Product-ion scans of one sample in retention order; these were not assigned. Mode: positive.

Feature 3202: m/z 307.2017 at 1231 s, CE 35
290.132:5 288.989:6 266.011:15 261.128:26 248.211:7 220.182:66 206.052:6 202.109:18 192.122:69 166.127:74 164.176:9 146.117:65 145.044:9 120.154:100

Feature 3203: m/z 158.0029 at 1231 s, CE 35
117.015:100 107.049:28

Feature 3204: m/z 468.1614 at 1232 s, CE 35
424.221:100 406.142:10 380.187:46 362.216:6

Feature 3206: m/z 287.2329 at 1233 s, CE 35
268.981:5 242.280:4 241.197:32 228.261:8 201.222:9 200.204:100 183.215:6 182.113:53 132.019:37 130.094:22

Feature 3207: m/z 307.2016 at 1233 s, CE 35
289.288:5 265.963:8 261.198:24 248.063:6 220.091:71 206.179:5 202.110:17 192.059:68 166.157:67 164.067:10 146.086:64 144.919:5 143.107:10 120.073:100

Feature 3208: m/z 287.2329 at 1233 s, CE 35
241.216:31 228.131:11 201.231:27 200.144:100 183.165:13 182.141:53 130.109:24

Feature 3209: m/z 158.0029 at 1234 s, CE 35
116.987:100 107.047:28

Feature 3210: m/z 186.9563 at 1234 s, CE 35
169.198:4 163.976:9 145.955:100 143.040:19 129.002:9 125.086:26 115.038:30 97.046:17

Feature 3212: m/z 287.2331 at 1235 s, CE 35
268.971:18 241.240:37 228.048:13 200.190:100 183.094:6 182.120:50 130.161:20

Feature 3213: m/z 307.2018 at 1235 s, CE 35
289.273:7 265.883:16 261.181:30 248.083:7 220.047:74 206.084:6 202.169:15 192.089:70 166.065:66 164.161:13 146.147:72 145.018:9 120.079:100 103.116:5

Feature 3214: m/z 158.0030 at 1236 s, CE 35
117.001:100 107.025:27

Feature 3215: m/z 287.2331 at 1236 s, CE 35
271.129:5 270.189:14 246.731:10 241.167:16 229.243:10 228.207:11 201.210:100 200.155:68 182.180:25 132.143:29 131.072:11

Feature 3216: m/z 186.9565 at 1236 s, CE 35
169.189:4 163.965:9 145.978:100 143.039:20 129.092:10 125.041:25 114.974:28 97.053:16

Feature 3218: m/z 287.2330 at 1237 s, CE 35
270.091:6 269.144:33 268.267:10 242.191:6 241.234:44 231.005:5 228.060:10 200.098:100 183.208:7 182.156:47 132.111:32 130.064:22

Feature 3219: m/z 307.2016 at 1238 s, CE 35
289.150:12 265.862:46 262.167:12 261.206:32 244.139:7 220.037:88 202.103:21 192.104:72 166.096:77 164.185:13 153.120:7 146.188:77 120.054:100 103.032:10

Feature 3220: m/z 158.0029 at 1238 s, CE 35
117.032:100 107.021:27

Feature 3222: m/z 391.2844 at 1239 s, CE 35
373.203:6 278.965:32 260.273:10 167.106:25 149.058:100

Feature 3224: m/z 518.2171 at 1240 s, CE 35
498.210:4 443.227:4 390.176:14 389.078:100 387.170:7 308.050:14 286.117:4 179.082:18 162.074:6

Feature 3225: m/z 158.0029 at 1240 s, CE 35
117.020:100 107.064:27

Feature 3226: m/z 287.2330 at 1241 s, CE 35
270.133:11 269.091:80 243.015:10 241.222:33 231.076:10 228.254:22 200.218:100 182.184:58 158.195:53 130.109:18 86.111:23

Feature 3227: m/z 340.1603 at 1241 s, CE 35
304.959:100 304.208:18 286.921:18 249.024:11 230.941:28

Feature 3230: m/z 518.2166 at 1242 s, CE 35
390.245:13 389.081:100 308.054:15 286.179:5 179.119:18 162.059:5

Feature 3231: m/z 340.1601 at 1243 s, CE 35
305.043:100 304.300:33 286.949:22 248.948:13 230.985:36 127.121:5

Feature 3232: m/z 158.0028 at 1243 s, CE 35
116.994:100 107.012:29

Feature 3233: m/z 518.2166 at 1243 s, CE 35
390.099:18 389.149:100 308.093:13 179.094:16 162.051:5

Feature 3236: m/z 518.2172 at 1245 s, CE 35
443.202:4 390.137:11 389.092:100 308.055:16 286.148:5 179.049:17 162.010:5

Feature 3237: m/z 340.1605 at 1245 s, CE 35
304.839:100 286.949:16 249.179:9 230.984:30

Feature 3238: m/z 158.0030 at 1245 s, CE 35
117.028:100 107.033:28

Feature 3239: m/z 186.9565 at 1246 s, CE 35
169.126:6 163.865:9 145.945:100 142.938:26 128.961:9 125.053:26 114.962:31 97.117:19

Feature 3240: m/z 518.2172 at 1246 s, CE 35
390.119:23 389.118:100 308.103:17 286.158:4 179.080:18 162.141:5

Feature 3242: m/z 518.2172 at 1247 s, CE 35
390.176:12 389.116:100 308.101:16 286.049:5 179.137:17 162.153:6

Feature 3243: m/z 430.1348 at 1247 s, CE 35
412.794:70 412.175:14 395.046:100 394.406:25 377.086:15 358.930:4

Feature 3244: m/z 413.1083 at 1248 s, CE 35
395.808:6 394.914:100 394.138:17 376.977:14 165.136:4

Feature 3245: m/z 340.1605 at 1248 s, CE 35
322.240:5 304.868:100 304.173:19 287.035:18 280.254:6 248.853:16 231.146:26

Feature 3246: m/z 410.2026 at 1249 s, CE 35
392.747:100 391.874:8 391.059:4 375.117:27 374.380:15 356.943:7 248.892:6

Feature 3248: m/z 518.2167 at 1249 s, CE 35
390.125:11 389.116:100 308.176:16 286.150:6 179.077:18 162.029:5

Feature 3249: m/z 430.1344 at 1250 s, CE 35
412.948:64 412.235:22 395.019:100 394.294:15 376.941:16 358.972:5

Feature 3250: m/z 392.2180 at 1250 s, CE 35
374.267:10 364.195:29 346.282:15 278.867:12 237.124:16 220.063:12 212.148:14 202.055:25 192.140:23 191.136:8 174.128:100 166.968:11 149.127:28 146.104:65

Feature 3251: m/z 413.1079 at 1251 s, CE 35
396.042:7 395.054:100 394.351:34 377.100:15 283.340:5 165.165:5

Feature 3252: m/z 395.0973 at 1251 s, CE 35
377.076:100 359.050:9 341.067:7 291.250:9 273.038:17 255.113:52 231.044:72 213.152:23 189.070:49 187.028:8 176.096:13 171.187:11 147.099:82 146.062:9

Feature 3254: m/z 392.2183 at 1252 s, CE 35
374.134:14 364.248:25 346.261:10 278.891:33 260.203:11 237.131:13 219.898:14 212.077:14 202.168:24 192.087:22 174.073:91 167.008:23 149.072:100 146.109:58

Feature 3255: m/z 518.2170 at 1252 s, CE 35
389.074:100 308.117:14 286.062:5 179.106:20 162.119:7

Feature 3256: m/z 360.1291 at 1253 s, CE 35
265.973:42 248.887:100 230.998:16 145.008:8

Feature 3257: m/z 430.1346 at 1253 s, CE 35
412.822:80 412.112:12 411.441:6 394.985:100 394.229:16 377.108:13

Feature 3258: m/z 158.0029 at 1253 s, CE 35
116.996:100 107.014:27

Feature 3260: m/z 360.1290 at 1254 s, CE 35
266.007:40 248.855:100 230.997:17 145.061:8

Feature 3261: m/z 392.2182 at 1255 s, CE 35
374.172:15 364.283:32 346.351:18 279.023:13 237.106:14 212.170:13 202.105:22 192.108:17 174.089:100 167.114:10 150.171:12 149.058:52 146.176:75 114.156:10

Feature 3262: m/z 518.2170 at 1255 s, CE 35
500.208:5 389.219:100 308.027:16 286.161:6 179.144:18 162.041:7

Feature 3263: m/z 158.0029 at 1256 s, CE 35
117.000:100 107.035:28

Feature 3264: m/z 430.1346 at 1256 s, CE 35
412.878:68 412.215:23 394.899:100 377.042:14

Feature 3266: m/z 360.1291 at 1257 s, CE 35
266.001:42 248.859:100 230.975:16 144.958:8

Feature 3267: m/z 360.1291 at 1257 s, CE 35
343.271:5 289.979:5 275.054:4 267.066:44 266.051:31 249.962:100 249.005:59 231.991:13 230.988:11 146.137:7 145.084:8 127.015:4

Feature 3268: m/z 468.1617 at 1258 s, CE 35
424.235:100 406.185:11 380.290:51 362.201:9

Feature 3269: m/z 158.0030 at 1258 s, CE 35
116.978:100 107.037:30

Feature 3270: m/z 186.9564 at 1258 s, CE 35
169.160:4 163.936:10 145.919:100 142.980:25 129.012:10 125.012:24 115.045:30 97.005:17

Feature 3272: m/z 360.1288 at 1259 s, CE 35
266.028:57 249.029:100 231.015:21 145.090:9 127.036:4

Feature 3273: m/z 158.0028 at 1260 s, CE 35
117.026:100 107.007:29

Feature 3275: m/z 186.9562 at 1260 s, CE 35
169.064:5 163.891:9 145.937:100 142.901:25 128.951:9 125.070:25 115.018:31 97.034:16

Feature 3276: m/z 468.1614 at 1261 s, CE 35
424.181:100 406.155:11 380.210:46 362.192:9

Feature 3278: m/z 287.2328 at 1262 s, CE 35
269.131:8 242.201:5 229.195:5 228.132:28 200.111:100 183.221:6 182.166:51 133.067:5 130.131:40 112.134:4

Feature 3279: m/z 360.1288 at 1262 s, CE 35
300.152:4 266.019:39 248.832:100 230.933:19 145.042:7

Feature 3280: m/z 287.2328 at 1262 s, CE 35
241.237:34 229.183:7 228.132:27 201.136:28 200.058:96 183.126:19 182.158:57 132.053:100 130.119:36 126.118:13

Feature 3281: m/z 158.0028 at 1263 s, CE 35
117.047:100 107.023:28

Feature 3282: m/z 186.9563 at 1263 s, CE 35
169.075:7 164.001:8 145.945:100 142.949:22 128.954:11 125.051:26 114.932:31 96.972:16

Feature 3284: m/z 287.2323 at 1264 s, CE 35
242.280:7 241.299:32 228.227:25 201.158:9 200.096:96 182.176:61 133.153:6 132.116:100 130.148:38 112.046:5

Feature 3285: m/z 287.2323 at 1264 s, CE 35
242.261:16 241.223:32 229.246:8 228.138:23 201.197:27 200.110:95 182.158:64 132.176:100 130.094:41

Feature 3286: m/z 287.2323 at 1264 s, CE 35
243.296:28 242.255:27 241.234:11 230.271:25 229.216:34 202.175:64 201.141:88 200.089:49 184.184:39 183.166:70 182.141:28 133.108:67 132.172:100 130.066:32

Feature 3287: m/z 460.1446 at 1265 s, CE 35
442.465:17 441.388:5 424.924:100 423.782:7 407.016:10 388.906:7 195.153:11 177.085:25

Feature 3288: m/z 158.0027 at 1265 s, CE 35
116.993:100 107.037:29

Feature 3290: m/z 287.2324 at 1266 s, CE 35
242.243:7 241.185:33 229.215:4 228.290:23 210.090:4 201.173:9 200.086:86 183.197:5 182.157:58 133.179:5 132.084:100 130.122:36 126.141:10

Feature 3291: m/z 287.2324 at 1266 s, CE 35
241.249:36 229.229:8 228.143:28 201.175:17 200.060:96 183.202:15 182.145:63 133.128:10 132.083:100 130.101:37

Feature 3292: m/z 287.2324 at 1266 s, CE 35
271.139:5 242.259:17 241.265:18 212.178:5 202.203:100 201.151:54 200.237:39 184.136:59 183.225:39 133.152:56 132.064:92 131.093:19 130.133:25 127.074:16

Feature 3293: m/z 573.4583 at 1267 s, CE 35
287.223:100

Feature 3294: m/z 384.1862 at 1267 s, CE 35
310.987:100 310.353:32 292.954:18

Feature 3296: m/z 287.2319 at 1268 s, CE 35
241.207:48 228.125:31 201.152:15 200.082:98 183.177:9 182.150:69 133.094:6 132.095:100 112.138:6

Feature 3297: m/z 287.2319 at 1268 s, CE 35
241.156:38 229.264:9 228.153:28 201.161:25 200.061:92 183.183:16 182.142:75 132.157:100 130.066:41 112.087:5

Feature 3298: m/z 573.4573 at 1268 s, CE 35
287.281:100

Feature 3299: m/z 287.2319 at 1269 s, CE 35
230.251:26 229.136:28 202.172:58 201.149:84 200.159:36 184.238:33 183.164:50 182.205:34 133.147:51 132.147:100 131.161:25 130.139:26 126.131:11 113.099:7

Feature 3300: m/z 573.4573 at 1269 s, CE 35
288.254:21 287.290:100

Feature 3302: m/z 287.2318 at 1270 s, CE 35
242.293:7 228.185:23 210.087:7 201.125:13 200.127:100 182.156:73 131.174:6 130.083:38 126.170:15 112.136:4 86.090:70

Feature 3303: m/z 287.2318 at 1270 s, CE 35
241.246:40 229.234:7 228.155:27 210.040:6 201.245:26 200.087:99 182.154:74 133.161:16 132.153:100 130.052:36 126.115:12

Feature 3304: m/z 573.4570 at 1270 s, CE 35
287.267:100

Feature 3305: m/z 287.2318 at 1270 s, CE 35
242.258:42 230.124:15 229.224:28 202.214:65 201.098:100 200.145:44 184.162:29 183.190:60 182.147:37 134.179:33 133.112:62 132.090:100 131.163:28 130.081:31

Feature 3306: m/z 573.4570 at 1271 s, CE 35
288.254:64 287.245:100

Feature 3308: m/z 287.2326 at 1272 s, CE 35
228.161:23 200.103:100 186.212:4 182.169:61 132.114:85 126.109:11 112.078:6

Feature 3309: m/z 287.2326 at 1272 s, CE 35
242.220:9 241.304:31 229.093:5 228.162:24 201.256:17 200.092:100 183.217:13 182.146:56 133.173:10 132.132:94 130.088:38

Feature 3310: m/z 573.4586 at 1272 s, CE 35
287.254:100

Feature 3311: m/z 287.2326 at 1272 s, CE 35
243.308:44 242.291:20 230.272:25 229.292:25 202.222:90 201.194:69 183.228:44 182.186:34 134.149:42 132.151:100 131.136:20 130.107:24 127.102:11 112.143:5

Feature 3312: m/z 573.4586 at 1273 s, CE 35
288.267:75 287.221:100

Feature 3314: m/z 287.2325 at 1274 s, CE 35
242.263:5 241.283:42 228.215:33 201.159:11 200.159:92 183.075:6 182.192:66 132.990:10 132.079:100 130.138:42

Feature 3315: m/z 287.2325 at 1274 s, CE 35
242.241:9 241.245:38 229.199:4 228.102:27 201.139:17 200.118:100 182.148:56 132.088:90 130.089:34 112.125:5

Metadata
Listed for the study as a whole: Physcomitrium patens, blank sample
Instrument: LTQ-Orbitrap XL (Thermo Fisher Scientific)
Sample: organism: Physcomitrium patens; strain: Gransden; treatment: 18O treatment; tissue: gametophore
Data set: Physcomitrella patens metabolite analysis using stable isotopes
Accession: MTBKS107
